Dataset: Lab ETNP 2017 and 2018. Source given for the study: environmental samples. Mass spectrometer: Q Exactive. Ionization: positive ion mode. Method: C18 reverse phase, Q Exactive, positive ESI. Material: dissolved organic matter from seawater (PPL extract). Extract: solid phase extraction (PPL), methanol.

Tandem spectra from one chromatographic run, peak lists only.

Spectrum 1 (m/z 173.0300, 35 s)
97.0075 (0.03), 99.0031 (0.12), 122.0191 (0.62), 132.0034 (0.17), 150.0139 (1.00)

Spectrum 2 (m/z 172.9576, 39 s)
90.9032 (0.02), 97.0076 (0.04), 99.0032 (0.12), 122.0192 (0.62), 132.0035 (0.15), 149.9404 (0.08), 150.0142 (1.00)

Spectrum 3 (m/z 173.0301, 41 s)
90.9032 (0.03), 97.0076 (0.03), 99.0032 (0.11), 105.9347 (0.03), 122.0192 (0.60), 123.9453 (0.05), 128.9507 (0.10), 132.0035 (0.14), 146.9613 (0.10), 149.9404 (0.07),
150.0142 (1.00)

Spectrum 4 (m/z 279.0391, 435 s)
80.9480 (0.13), 85.0648 (0.04), 95.0853 (0.04), 105.0700 (0.04), 133.1011 (0.04), 135.0804 (0.03), 145.1013 (0.04), 149.0235 (0.11), 159.1169 (0.04), 173.0957 (0.03),
173.1320 (0.06), 187.1482 (0.05), 189.1632 (0.04), 201.0458 (0.06), 201.1272 (0.04), 215.1432 (0.06), 219.0571 (1.00), 219.1372 (0.07), 233.1534 (0.09), 243.1381 (0.05),
261.1485 (0.13), 279.0399 (0.39)

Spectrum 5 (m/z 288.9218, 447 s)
90.9766 (1.00), 95.0852 (0.02), 145.1015 (0.03), 171.1166 (0.02), 215.1067 (0.02), 220.9346 (0.29), 226.1796 (0.03), 229.1590 (0.03), 243.1383 (0.05), 243.1741 (0.03),
271.1328 (0.04), 271.1696 (0.04)

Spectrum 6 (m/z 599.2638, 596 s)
142.9386 (0.32), 311.1265 (1.00), 599.2628 (0.13)

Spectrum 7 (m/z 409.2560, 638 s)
81.0579 (0.06), 81.0702 (0.06), 85.8903 (0.05), 87.9770 (0.11), 95.0857 (0.06), 101.9458 (0.06), 109.1013 (0.06), 176.9755 (0.05), 188.1926 (0.06), 196.9615 (0.06),
235.8493 (0.07), 247.1340 (0.05), 341.2081 (0.20), 409.2616 (1.00)

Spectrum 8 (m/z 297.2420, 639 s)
81.0700 (0.12), 83.0857 (0.06), 93.0699 (0.05), 95.0492 (0.05), 95.0855 (0.14), 97.1012 (0.04), 107.0856 (0.03), 109.1014 (0.07), 121.1012 (0.07), 123.1166 (0.03),
135.1167 (0.06), 141.1272 (0.03), 149.1327 (0.03), 153.1273 (0.08), 169.1584 (0.06), 183.1380 (0.35), 233.2266 (0.03), 251.2370 (0.08), 256.2639 (0.11), 261.2218 (0.03),
279.2319 (0.12), 297.2401 (1.00)

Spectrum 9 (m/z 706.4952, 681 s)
119.0400 (0.05), 121.0229 (0.05), 184.2033 (0.05), 215.8983 (0.05), 222.1571 (0.05), 327.0759 (0.11), 383.1412 (0.29), 439.2032 (0.69), 474.9210 (0.06), 495.2665 (1.00),
551.3273 (0.57), 607.3904 (0.63), 663.4558 (0.41)

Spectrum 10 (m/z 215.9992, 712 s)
87.9771 (1.00), 93.0451 (0.02), 97.0762 (0.03), 107.0604 (0.03), 134.0714 (0.13), 163.0979 (0.02), 173.0824 (0.02), 173.9887 (0.62), 174.0892 (0.04), 174.1028 (0.02),
175.0979 (0.18), 176.1061 (0.04), 189.1118 (0.03)

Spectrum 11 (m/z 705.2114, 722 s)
91.0574 (1.00), 167.0558 (0.24), 223.0638 (0.25), 224.0644 (0.19), 225.0430 (0.18), 285.0085 (0.25), 286.0096 (0.23), 287.0070 (0.24), 299.0598 (0.27), 300.0622 (0.30),
301.0597 (0.32), 302.0601 (0.16), 355.0704 (0.27), 356.0706 (0.42), 357.0680 (0.46), 358.0680 (0.37), 359.0283 (0.22), 360.0290 (0.32), 361.0268 (0.35), 362.0269 (0.24),
431.0892 (0.15), 432.0884 (0.20)

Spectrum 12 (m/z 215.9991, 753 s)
87.9770 (1.00), 93.0448 (0.02), 97.0760 (0.02), 122.0715 (0.02), 134.0714 (0.12), 173.0823 (0.02), 173.9887 (0.62), 174.0889 (0.03), 175.0976 (0.13), 176.1055 (0.03),
189.1118 (0.03)

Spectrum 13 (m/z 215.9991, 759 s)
87.9771 (1.00), 107.0605 (0.02), 134.0714 (0.10), 148.0867 (0.03), 173.9887 (0.65), 175.0975 (0.14), 176.1061 (0.02)

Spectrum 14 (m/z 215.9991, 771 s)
87.9770 (1.00), 107.0604 (0.02), 134.0714 (0.11), 173.9886 (0.65), 175.0976 (0.13), 176.1059 (0.03)

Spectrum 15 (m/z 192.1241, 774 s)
108.0556 (0.20), 109.0757 (0.22), 110.0713 (0.46), 111.0793 (0.22), 112.0869 (0.26), 122.0713 (0.12), 123.0792 (0.14), 124.0870 (0.15), 125.0823 (0.28), 133.0762 (0.15),
134.0713 (0.21), 136.0869 (0.12), 148.0867 (0.11), 149.0820 (0.70), 150.0662 (0.11), 150.0882 (0.14), 150.1027 (0.31), 151.0978 (0.60), 152.1059 (0.14), 165.1140 (0.11),
175.0987 (0.35), 192.1261 (1.00)

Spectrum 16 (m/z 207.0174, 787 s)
115.9641 (1.00), 116.9719 (0.08), 133.9746 (0.46), 156.9906 (0.14), 165.9909 (0.08), 184.0015 (0.16), 207.0176 (0.03)

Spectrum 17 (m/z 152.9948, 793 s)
79.9966 (0.06), 88.0042 (0.17), 88.0232 (0.06), 88.9524 (0.25), 89.0019 (1.00), 97.0094 (0.11), 98.0073 (0.56), 98.0171 (0.08), 100.0143 (0.37), 101.0110 (0.15),
106.9630 (0.06), 109.0196 (0.06), 111.0202 (0.06), 111.9683 (1.00), 112.0179 (0.44), 115.9641 (0.06), 117.9595 (0.32), 129.9789 (0.54), 130.0164 (0.05), 135.9701 (0.15),
140.9755 (0.11), 152.9949 (0.08)
